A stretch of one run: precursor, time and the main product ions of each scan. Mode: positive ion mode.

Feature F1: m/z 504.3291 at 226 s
MZ Int.
504.329 1.000
318.196 0.263
288.184 0.107
274.167 0.070
319.199 0.062
204.085 0.046
316.180 0.044
489.304 0.029
502.312 0.029
265.177 0.024
289.187 0.024
273.136 0.023
290.200 0.023
245.139 0.021
161.039 0.016
275.170 0.016
404.199 0.016
109.075 0.015
84.052 0.014
247.155 0.013
149.038 0.013
317.186 0.012
291.200 0.012
107.060 0.012
145.078 0.012
187.056 0.011
429.257 0.011
178.068 0.011

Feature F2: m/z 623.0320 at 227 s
MZ Int.
623.032 1.000
540.004 0.843
558.016 0.321
477.986 0.278
475.989 0.161
393.963 0.160
455.982 0.140
413.972 0.116
415.966 0.113
541.005 0.108
331.945 0.096
351.951 0.062
265.175 0.062
289.932 0.055
379.237 0.046
457.982 0.043

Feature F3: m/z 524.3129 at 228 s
MZ Int.
480.322 1.000
421.246 0.871
481.325 0.325
422.250 0.273
145.021 0.185
127.008 0.125
349.153 0.106
482.323 0.078
309.116 0.066
423.245 0.063
281.120 0.057
199.040 0.054
403.235 0.047
291.104 0.044
263.107 0.042
524.308 0.038

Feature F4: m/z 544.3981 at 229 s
MZ Int.
459.225 1.000
544.399 0.453
130.063 0.376
443.228 0.368
460.224 0.183
541.310 0.163
245.177 0.161
311.225 0.144
542.314 0.124
387.201 0.115
369.186 0.097
317.196 0.095
407.251 0.094
121.077 0.084
353.219 0.082
444.231 0.075
510.315 0.074
389.240 0.073
161.110 0.071
173.112 0.071
464.312 0.069
309.214 0.063
379.254 0.061
542.372 0.059
259.154 0.058
109.075 0.057
307.194 0.056
231.159 0.053

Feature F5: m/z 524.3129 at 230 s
MZ Int.
480.321 1.000
421.246 0.528
481.324 0.330
145.021 0.203
127.008 0.148
422.250 0.148
185.079 0.124
482.323 0.088
423.248 0.038
277.204 0.036
186.086 0.036
524.313 0.036
309.116 0.035
281.119 0.034
403.237 0.022
263.108 0.021
291.104 0.020

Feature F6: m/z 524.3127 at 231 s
MZ Int.
480.321 1.000
421.246 0.580
481.325 0.313
145.021 0.271
127.008 0.211
185.079 0.205
422.249 0.172
482.324 0.083
186.085 0.060
277.203 0.053
309.116 0.047
423.247 0.040
281.120 0.035
263.108 0.034
524.313 0.031
291.104 0.031
184.071 0.029
295.214 0.028
403.236 0.027
146.023 0.026
249.206 0.021

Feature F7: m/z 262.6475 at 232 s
MZ Int.
127.008 1.000
186.087 0.526
230.079 0.206
95.058 0.079
185.079 0.078
128.010 0.075
187.091 0.067
133.077 0.058
109.074 0.053
81.040 0.053
99.995 0.048
93.042 0.048
109.040 0.045
119.061 0.044
129.005 0.042
171.004 0.041
147.094 0.039
165.106 0.039
107.059 0.037
121.076 0.036
139.089 0.036
123.056 0.035
91.026 0.034
105.043 0.032
214.200 0.032
151.089 0.032
79.025 0.030
231.083 0.030

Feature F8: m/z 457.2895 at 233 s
MZ Int.
183.098 1.000
223.132 0.965
177.071 0.963
145.079 0.912
159.096 0.909
197.114 0.881
221.116 0.877
195.097 0.827
201.110 0.812
149.074 0.797
157.080 0.766
457.287 0.735
421.268 0.720
209.103 0.708
171.096 0.707
133.077 0.696
323.191 0.691
131.062 0.625
185.113 0.625
335.192 0.601
405.236 0.580
265.145 0.571
143.063 0.557
147.095 0.538
173.113 0.530
307.194 0.511
235.132 0.500
119.060 0.484

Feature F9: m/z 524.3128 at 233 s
MZ Int.
480.321 1.000
421.246 0.643
481.325 0.329
422.249 0.196
127.008 0.164
145.021 0.150
482.322 0.092
185.078 0.079
309.116 0.064
423.247 0.045
281.120 0.040
524.311 0.036
263.107 0.036
403.234 0.033
291.105 0.028

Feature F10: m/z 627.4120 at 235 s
MZ Int.
627.411 1.000
112.061 0.819
624.035 0.279
70.034 0.269
584.406 0.218
614.352 0.146
586.411 0.098
540.341 0.076
625.391 0.070
524.374 0.070
174.056 0.067
245.175 0.066
558.355 0.056
596.337 0.056
585.405 0.053
113.062 0.051
568.363 0.051
625.305 0.047
625.043 0.046
377.220 0.046
516.329 0.043
130.062 0.042
615.352 0.039
379.238 0.036
612.327 0.036
311.229 0.035
436.317 0.035
107.060 0.034

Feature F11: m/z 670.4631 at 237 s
MZ Int.
429.294 1.000
411.284 0.782
311.226 0.630
652.431 0.380
447.304 0.372
125.073 0.321
430.297 0.302
622.030 0.280
628.375 0.256
344.273 0.231
128.047 0.224
245.176 0.209
312.232 0.168
412.285 0.166
668.416 0.163
653.432 0.161
383.288 0.160
393.270 0.160
668.376 0.149
448.306 0.144
293.214 0.129
187.130 0.126
425.264 0.123
624.471 0.122
667.398 0.122
413.295 0.119
629.381 0.119
201.146 0.118

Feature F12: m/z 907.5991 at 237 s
MZ Int.
429.295 1.000
411.283 0.734
125.072 0.662
445.289 0.645
447.304 0.499
409.267 0.485
443.275 0.456
425.263 0.410
311.226 0.409
461.286 0.403
427.278 0.398
430.297 0.307
309.210 0.300
459.270 0.243
412.287 0.207
245.174 0.188
446.293 0.177
201.147 0.170
393.272 0.155
327.220 0.147
187.130 0.146
293.214 0.141
410.272 0.134
444.278 0.132
426.266 0.126
399.281 0.118
448.309 0.112
428.281 0.109

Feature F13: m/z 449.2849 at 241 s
MZ Int.
313.205 1.000
107.059 0.937
159.095 0.844
161.111 0.776
295.194 0.757
193.103 0.752
147.094 0.720
133.077 0.681
173.112 0.563
145.079 0.551
121.077 0.537
119.061 0.524
271.193 0.503
177.108 0.447
95.058 0.428
189.108 0.422
135.094 0.412
311.225 0.366
171.096 0.356
191.088 0.355
253.182 0.351
157.080 0.341
93.043 0.331
163.091 0.326
207.121 0.326
413.265 0.317
175.128 0.316
105.044 0.308

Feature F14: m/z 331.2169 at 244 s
MZ Int.
123.019 1.000
163.054 0.377
149.038 0.198
177.071 0.105
124.023 0.062
135.094 0.059
153.105 0.057
109.075 0.054
175.055 0.048
95.058 0.046
107.060 0.045
123.092 0.044
81.040 0.043
137.037 0.042
135.057 0.041
189.072 0.039
107.023 0.037
161.038 0.034
121.077 0.034
133.078 0.032
93.042 0.030
164.057 0.029
105.043 0.025
95.021 0.024
177.144 0.024
178.074 0.022
191.088 0.020

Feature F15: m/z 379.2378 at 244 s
MZ Int.
377.221 1.000
315.219 0.963
379.235 0.249
359.208 0.237
316.222 0.173
317.233 0.148
333.230 0.070
360.214 0.051
133.078 0.036
145.079 0.030
153.034 0.030
147.093 0.028
105.043 0.026
157.078 0.025
131.061 0.024
293.171 0.023
109.074 0.023
95.059 0.021
107.058 0.021
377.174 0.021
159.095 0.020

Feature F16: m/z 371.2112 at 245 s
MZ Int.
371.211 1.000
145.080 0.319
133.077 0.276
119.061 0.267
331.214 0.267
159.096 0.230
95.057 0.214
173.110 0.208
369.207 0.202
171.095 0.182
131.063 0.178
107.059 0.171
125.072 0.167
137.072 0.155
187.126 0.151
109.075 0.149
154.113 0.149
213.111 0.149
185.111 0.147
149.037 0.146
81.038 0.132
355.216 0.124
163.090 0.123
105.042 0.121
188.128 0.120
143.062 0.120
109.041 0.114
147.092 0.113

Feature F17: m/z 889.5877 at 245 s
MZ Int.
427.278 1.000
445.290 0.813
409.268 0.551
125.072 0.481
428.282 0.282
446.293 0.261
410.271 0.161
187.129 0.146
391.255 0.144
201.146 0.129
455.307 0.104
429.289 0.097
309.210 0.096
363.260 0.088
443.275 0.087
381.271 0.082
397.303 0.082
425.264 0.075
219.157 0.073
411.279 0.068
245.175 0.066
399.282 0.064
311.226 0.061
357.196 0.058
447.299 0.054
365.273 0.052
467.275 0.051
392.259 0.045

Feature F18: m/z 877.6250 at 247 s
MZ Int.
397.302 1.000
427.279 0.898
447.305 0.642
429.294 0.607
125.072 0.453
411.283 0.450
398.305 0.345
313.242 0.340
428.283 0.334
353.220 0.334
412.285 0.267
433.325 0.241
409.267 0.238
437.245 0.226
371.209 0.213
430.297 0.212
377.223 0.209
415.319 0.208
375.204 0.205
445.289 0.204
448.314 0.184
311.228 0.173
545.272 0.159
245.174 0.151
293.210 0.141
413.265 0.127
201.146 0.126
231.158 0.124

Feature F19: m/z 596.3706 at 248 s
MZ Int.
424.352 1.000
596.370 0.691
553.348 0.419
425.355 0.315
576.331 0.179
594.343 0.176
245.175 0.167
442.363 0.147
554.352 0.124
523.299 0.104
204.048 0.089
353.225 0.088
577.330 0.087
309.212 0.052
443.367 0.051
551.334 0.050
426.358 0.048
511.336 0.048
555.362 0.044
548.333 0.043
311.225 0.043
109.076 0.038
363.260 0.037
558.318 0.036
159.095 0.035
425.260 0.035
481.291 0.033
121.077 0.032

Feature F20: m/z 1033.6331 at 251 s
MZ Int.
397.303 1.000
313.242 0.334
398.307 0.233
125.072 0.171
501.318 0.171
519.329 0.165
379.292 0.147
395.288 0.096
415.315 0.092
231.159 0.086
245.176 0.084
517.314 0.083
311.226 0.080
483.306 0.072
327.258 0.063
314.245 0.055
499.303 0.048
502.322 0.046
520.333 0.043
380.295 0.033
518.317 0.027
413.298 0.026
201.146 0.026
396.292 0.025
309.211 0.022
177.108 0.022
484.309 0.021
187.130 0.021

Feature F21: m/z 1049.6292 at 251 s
MZ Int.
397.303 1.000
536.355 0.366
541.312 0.326
519.329 0.319
125.072 0.297
313.241 0.252
501.317 0.213
398.308 0.192
411.283 0.170
379.292 0.162
542.315 0.133
415.313 0.110
245.175 0.100
311.226 0.092
531.293 0.085
483.305 0.084
231.160 0.076
520.333 0.058
537.359 0.056
517.310 0.054
429.292 0.053
485.322 0.052
533.306 0.052
499.301 0.049
314.245 0.049
437.336 0.047
327.259 0.047
412.288 0.047

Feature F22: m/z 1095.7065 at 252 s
MZ Int.
437.336 1.000
455.347 0.719
438.340 0.331
456.351 0.230
245.175 0.134
419.325 0.112
397.303 0.101
113.070 0.089
541.350 0.082
439.343 0.052
311.226 0.052
231.159 0.051
325.242 0.045
125.072 0.042
313.241 0.041
457.354 0.037
127.088 0.037
420.328 0.036
351.260 0.034
435.320 0.032
398.307 0.030
542.354 0.029
559.362 0.029
95.057 0.025
246.179 0.025
177.107 0.023
501.317 0.021

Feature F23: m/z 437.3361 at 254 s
MZ Int.
199.040 1.000
95.058 0.275
113.070 0.164
435.231 0.143
261.168 0.133
437.333 0.099
200.044 0.090
159.095 0.076
145.079 0.072
133.077 0.065
157.080 0.062
245.173 0.060
147.094 0.058
121.075 0.058
351.260 0.056
199.130 0.055
171.097 0.054
325.241 0.054
187.130 0.050
213.148 0.050
309.210 0.048
419.324 0.047
169.081 0.046
201.147 0.045
109.075 0.045
173.112 0.044
311.228 0.043
227.162 0.043

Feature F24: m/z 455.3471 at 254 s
MZ Int.
107.059 1.000
159.096 0.908
135.094 0.876
187.128 0.842
171.096 0.825
145.078 0.820
119.061 0.815
173.113 0.813
231.159 0.769
309.211 0.768
127.087 0.763
109.074 0.754
157.080 0.753
147.094 0.724
185.113 0.711
310.213 0.708
311.224 0.647
133.078 0.631
121.076 0.624
245.172 0.555
213.145 0.547
131.062 0.530
211.132 0.518
161.111 0.508
261.168 0.499
95.057 0.495
437.338 0.490
455.345 0.470

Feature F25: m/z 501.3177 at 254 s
MZ Int.
397.303 1.000
484.339 0.965
159.096 0.699
501.316 0.646
311.226 0.643
178.067 0.640
133.078 0.619
173.112 0.610
313.241 0.604
121.077 0.595
231.158 0.575
147.095 0.574
107.059 0.551
499.300 0.535
119.061 0.534
245.175 0.534
145.079 0.533
309.209 0.503
325.207 0.488
233.137 0.486
187.130 0.479
485.326 0.474
171.097 0.458
175.129 0.447
135.094 0.435
259.155 0.420
161.112 0.393
109.075 0.365

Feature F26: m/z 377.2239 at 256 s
MZ Int.
219.085 1.000
153.033 0.902
187.056 0.448
191.052 0.228
193.067 0.216
159.059 0.157
161.038 0.114
131.061 0.108
220.087 0.100
377.223 0.098
154.036 0.081
140.023 0.073
177.035 0.067
188.060 0.066
133.078 0.066
145.079 0.060
105.043 0.059
107.058 0.058
135.093 0.052
139.015 0.049
109.074 0.049
204.061 0.044
273.137 0.043
153.105 0.042
160.064 0.041
375.207 0.041
93.042 0.037
125.035 0.036

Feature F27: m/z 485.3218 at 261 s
MZ Int.
159.096 1.000
271.193 0.995
119.060 0.705
145.079 0.699
173.113 0.629
133.077 0.603
185.114 0.596
483.305 0.594
309.210 0.571
229.143 0.568
147.094 0.553
171.097 0.550
187.129 0.543
109.075 0.503
245.176 0.498
157.080 0.490
107.059 0.473
183.097 0.472
121.077 0.466
199.131 0.433
161.112 0.398
261.169 0.376
201.146 0.370
449.299 0.368
197.114 0.367
95.058 0.356
327.221 0.351
135.093 0.347

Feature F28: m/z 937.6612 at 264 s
MZ Int.
451.316 1.000
309.211 0.925
467.311 0.326
452.319 0.304
310.213 0.195
469.326 0.194
433.304 0.190
485.324 0.155
423.322 0.133
453.322 0.115
449.299 0.112
437.245 0.095
613.370 0.088
468.317 0.088
429.292 0.084
509.323 0.078
434.312 0.077
627.349 0.077
411.282 0.072
349.195 0.069
413.294 0.061
233.138 0.058
415.298 0.056
405.310 0.052
409.264 0.051
471.307 0.050
351.211 0.050
507.306 0.050

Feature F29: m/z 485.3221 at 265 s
MZ Int.
485.322 1.000
133.077 0.187
145.078 0.169
159.095 0.168
309.210 0.153
185.114 0.146
259.155 0.136
121.076 0.135
327.221 0.128
187.129 0.128
157.080 0.122
147.095 0.121
325.206 0.120
171.097 0.117
245.175 0.115
135.093 0.111
107.059 0.111
119.060 0.109
173.113 0.102
109.075 0.099
199.130 0.098
451.315 0.096
95.058 0.094
423.320 0.093
178.067 0.093
187.093 0.087
161.111 0.087
201.110 0.083

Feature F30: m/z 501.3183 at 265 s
MZ Int.
463.280 1.000
435.284 0.933
147.095 0.926
159.095 0.875
339.185 0.875
501.317 0.810
133.078 0.783
225.112 0.754
121.076 0.739
173.112 0.695
145.078 0.690
321.174 0.618
197.114 0.601
171.097 0.579
367.219 0.570
107.059 0.561
187.128 0.557
499.304 0.550
185.114 0.544
215.127 0.535
119.061 0.517
157.080 0.510
309.212 0.507
243.122 0.490
175.092 0.465
175.128 0.465
135.093 0.455
161.075 0.449

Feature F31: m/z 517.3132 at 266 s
MZ Int.
233.139 1.000
515.369 0.901
159.096 0.677
261.171 0.602
173.112 0.594
147.094 0.572
121.077 0.556
145.078 0.550
187.129 0.541
259.156 0.526
133.077 0.506
245.173 0.485
285.173 0.463
157.079 0.438
161.076 0.433
119.061 0.431
161.112 0.427
135.094 0.420
109.075 0.408
107.060 0.403
517.315 0.402
215.125 0.401
327.223 0.395
95.058 0.384
423.320 0.380
201.109 0.371
185.114 0.369
515.300 0.368

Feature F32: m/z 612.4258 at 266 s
MZ Int.
174.056 1.000
612.425 0.364
421.340 0.137
114.029 0.134
231.159 0.126
245.175 0.110
128.046 0.104
175.060 0.092
311.226 0.075
70.034 0.061
109.075 0.048
422.343 0.044
199.040 0.043
130.062 0.042
594.414 0.036
213.147 0.032
159.095 0.031
187.129 0.031
173.113 0.030
95.058 0.030
227.164 0.029
121.076 0.029
569.381 0.028
243.160 0.027
123.092 0.027
119.060 0.027
257.175 0.027
107.060 0.026

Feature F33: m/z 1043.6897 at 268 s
MZ Int.
483.306 1.000
435.321 0.642
467.310 0.490
437.301 0.428
539.334 0.428
469.325 0.428
419.324 0.418
465.296 0.368
485.320 0.361
484.311 0.356
439.316 0.324
557.345 0.305
261.171 0.289
501.317 0.262
487.336 0.239
581.344 0.216
436.324 0.212
109.075 0.210
419.290 0.207
245.175 0.207
447.284 0.184
421.304 0.182
417.309 0.178
233.138 0.168
451.317 0.168
468.315 0.166
163.127 0.163
540.338 0.163

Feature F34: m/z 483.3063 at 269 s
MZ Int.
159.095 1.000
157.079 0.934
133.078 0.879
185.113 0.877
173.113 0.854
309.210 0.846
199.129 0.785
145.078 0.735
171.097 0.693
107.059 0.692
178.067 0.646
147.094 0.641
119.060 0.598
259.155 0.594
187.130 0.581
323.190 0.525
325.205 0.525
121.077 0.524
311.227 0.521
183.098 0.503
437.301 0.491
327.224 0.470
225.148 0.468
451.314 0.461
95.057 0.451
211.132 0.448
161.112 0.441
197.116 0.437

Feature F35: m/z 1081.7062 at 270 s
MZ Int.
419.325 1.000
581.345 0.525
245.176 0.481
423.320 0.455
163.127 0.373
420.329 0.341
311.227 0.292
437.336 0.292
161.111 0.253
125.072 0.196
421.306 0.194
337.244 0.191
582.347 0.185
107.059 0.181
325.243 0.180
231.159 0.177
523.337 0.129
257.177 0.127
424.326 0.111
525.317 0.110
309.209 0.104
438.339 0.102
595.325 0.096
597.338 0.092
363.258 0.091
351.260 0.088
175.128 0.088
187.129 0.086

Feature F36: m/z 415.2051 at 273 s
MZ Int.
119.060 1.000
135.057 0.171
107.059 0.121
120.064 0.108
91.026 0.045
133.042 0.027

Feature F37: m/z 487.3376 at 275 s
MZ Int.
327.221 1.000
145.078 0.964
187.129 0.946
133.078 0.930
159.095 0.820
309.210 0.814
185.113 0.800
147.095 0.704
199.130 0.688
451.317 0.601
233.138 0.596
119.061 0.591
423.320 0.588
107.059 0.583
485.322 0.554
121.076 0.552
310.213 0.533
189.145 0.518
201.145 0.494
173.113 0.486
175.092 0.447
229.143 0.447
235.153 0.427
157.080 0.422
171.096 0.418
95.058 0.406
175.128 0.405
191.088 0.404

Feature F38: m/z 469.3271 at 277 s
MZ Int.
133.077 1.000
159.095 0.960
187.129 0.957
145.079 0.951
309.209 0.899
147.094 0.844
161.111 0.833
171.096 0.808
185.114 0.751
327.221 0.698
107.060 0.691
109.075 0.682
157.080 0.681
173.113 0.662
121.076 0.652
184.056 0.568
119.061 0.562
211.130 0.541
325.207 0.534
197.114 0.519
451.313 0.519
105.043 0.505
199.131 0.498
189.146 0.472
95.059 0.444
227.162 0.437
251.165 0.433
169.081 0.420

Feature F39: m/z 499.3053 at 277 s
MZ Int.
323.190 1.000
133.078 0.955
341.202 0.794
159.096 0.784
233.138 0.718
437.300 0.695
119.061 0.694
173.113 0.692
145.079 0.644
95.058 0.643
483.305 0.640
147.094 0.633
185.113 0.612
187.129 0.612
121.076 0.607
497.318 0.598
161.112 0.580
219.122 0.541
199.131 0.502
171.096 0.497
157.081 0.493
193.069 0.489
107.059 0.473
259.156 0.463
109.075 0.458
201.109 0.456
395.286 0.453
173.077 0.450

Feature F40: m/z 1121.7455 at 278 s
MZ Int.
421.340 1.000
439.315 0.794
525.355 0.774
543.365 0.727
559.362 0.497
507.343 0.418
403.329 0.393
422.345 0.333
201.146 0.314
526.359 0.296
245.175 0.258
437.334 0.252
440.320 0.249
109.075 0.224
419.325 0.214
544.369 0.214
363.297 0.213
219.158 0.180
560.364 0.165
404.332 0.160
508.349 0.147
215.162 0.145
161.112 0.138
467.312 0.136
311.226 0.133
189.145 0.131
187.131 0.129
159.096 0.126

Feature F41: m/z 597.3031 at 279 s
MZ Int.
337.264 1.000
338.267 0.253
154.989 0.166
263.223 0.073
261.023 0.050
98.957 0.047
109.075 0.043
95.058 0.040
173.000 0.035
81.041 0.034
121.076 0.032
335.064 0.032
339.270 0.031
135.093 0.030
245.211 0.027
133.078 0.024
317.052 0.024
123.092 0.022
107.059 0.021

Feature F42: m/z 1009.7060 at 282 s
MZ Int.
469.327 1.000
441.331 0.517
261.171 0.516
470.331 0.330
487.338 0.211
423.320 0.203
442.335 0.158
451.316 0.141
273.172 0.099
262.175 0.093
215.126 0.079
488.342 0.072
424.324 0.064
405.309 0.059
381.272 0.058
471.333 0.052
452.320 0.044
433.306 0.031
329.238 0.031
443.338 0.027
147.095 0.025
327.258 0.025
355.255 0.025
287.189 0.024
527.333 0.022
233.138 0.022
243.160 0.020

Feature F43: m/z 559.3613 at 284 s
MZ Int.
437.336 1.000
541.350 0.972
109.075 0.950
159.095 0.786
201.146 0.783
199.130 0.768
435.321 0.760
351.260 0.752
107.059 0.683
121.076 0.663
419.325 0.646
145.079 0.640
243.159 0.604
187.093 0.596
125.072 0.584
133.077 0.580
147.095 0.568
245.175 0.566
297.210 0.563
329.238 0.541
213.147 0.523
187.129 0.507
229.143 0.496
171.096 0.484
135.093 0.481
327.222 0.480
185.113 0.472
119.060 0.471

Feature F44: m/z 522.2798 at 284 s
MZ Int.
337.264 1.000
338.267 0.258
173.001 0.152
154.989 0.141
350.260 0.133
263.223 0.107
98.957 0.092
88.011 0.083
95.058 0.055
106.023 0.048
245.212 0.046
109.075 0.044
351.263 0.034
121.076 0.031
339.271 0.031
81.040 0.030
123.092 0.029
133.078 0.027
135.093 0.025
147.095 0.023
161.112 0.023
264.227 0.022
149.110 0.022
163.127 0.021

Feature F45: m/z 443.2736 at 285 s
MZ Int.
299.247 1.000
187.130 0.406
133.078 0.381
300.249 0.378
145.079 0.355
121.077 0.343
147.095 0.308
159.096 0.295
259.155 0.283
213.146 0.278
173.112 0.274
311.227 0.274
107.059 0.271
157.079 0.242
268.252 0.239
119.061 0.219
109.075 0.216
135.093 0.214
161.076 0.209
161.112 0.208
95.058 0.201
273.172 0.196
185.112 0.194
201.145 0.193
179.088 0.188
425.264 0.188
123.092 0.185
283.159 0.181

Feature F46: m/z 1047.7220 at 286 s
MZ Int.
557.346 1.000
558.349 0.400
453.332 0.234
469.327 0.185
245.175 0.148
559.354 0.097
425.335 0.097
261.171 0.092
441.330 0.083
454.335 0.078
259.155 0.058
470.331 0.058
273.172 0.056
435.321 0.054
471.340 0.051
441.364 0.051
423.321 0.045
455.345 0.045
451.315 0.043
487.336 0.037
437.336 0.035
337.263 0.033
541.349 0.033
442.335 0.033
426.340 0.031
257.177 0.028
539.334 0.028
485.322 0.028

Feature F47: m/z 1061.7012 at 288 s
MZ Int.
557.346 1.000
429.295 0.760
453.331 0.487
558.348 0.421
435.322 0.402
261.172 0.320
469.326 0.270
451.315 0.211
454.334 0.198
613.374 0.184
611.358 0.165
447.305 0.164
401.299 0.159
313.262 0.151
559.359 0.150
419.324 0.139
579.334 0.132
467.312 0.128
436.324 0.120
614.371 0.120
612.367 0.112
430.299 0.111
469.287 0.111
455.348 0.105
411.284 0.100
555.335 0.092
437.334 0.090
452.319 0.086

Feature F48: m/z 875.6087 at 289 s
MZ Int.
429.294 1.000
411.283 0.781
311.226 0.533
430.298 0.339
261.172 0.275
412.287 0.222
393.272 0.204
383.287 0.174
401.300 0.136
312.230 0.125
277.167 0.089
159.096 0.067
293.215 0.062
394.275 0.062
273.172 0.062
262.175 0.057
384.292 0.054
261.208 0.051
173.113 0.050
335.249 0.047
431.299 0.047
385.302 0.044
402.303 0.043
259.156 0.040
413.291 0.039
219.121 0.038
215.126 0.038
187.130 0.034

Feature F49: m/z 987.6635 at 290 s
MZ Int.
429.294 1.000
261.171 0.665
419.325 0.543
401.299 0.405
430.298 0.279
523.339 0.274
541.351 0.268
420.328 0.182
402.303 0.134
262.175 0.132
437.335 0.117
215.127 0.109
520.337 0.104
273.172 0.103
309.159 0.102
524.342 0.101
383.288 0.098
411.283 0.095
309.210 0.088
542.352 0.087
267.198 0.059
243.160 0.056
245.175 0.053
147.095 0.051
165.106 0.050
311.226 0.049
447.304 0.047
217.141 0.042

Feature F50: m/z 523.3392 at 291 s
MZ Int.
184.054 1.000
104.080 0.234
520.337 0.134
185.058 0.087
521.340 0.074
124.975 0.063
86.068 0.046
502.326 0.041
337.264 0.026
258.096 0.024
503.329 0.021
419.325 0.020

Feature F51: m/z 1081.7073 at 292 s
MZ Int.
520.337 1.000
521.340 0.363
419.325 0.273
184.054 0.199
523.339 0.163
541.350 0.145
104.080 0.107
420.329 0.091
522.343 0.077
581.342 0.073
437.337 0.059
524.343 0.058
579.329 0.054
313.262 0.049
542.353 0.048
502.326 0.047
520.265 0.044
309.210 0.038
309.159 0.036
109.075 0.033
401.312 0.032
582.348 0.030
337.264 0.029
245.174 0.028
498.283 0.027
453.329 0.027
527.332 0.026
217.142 0.026

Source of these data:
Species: Fomitopsis maunceae
Instrument: impact HD
Extract: methanol
Material: mushroom fruiting body tissue
Setting: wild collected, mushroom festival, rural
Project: Mount Pisgah Mushrooms 2019 Samples
Keywords: Mushrooms, Mount Pisgah
MassIVE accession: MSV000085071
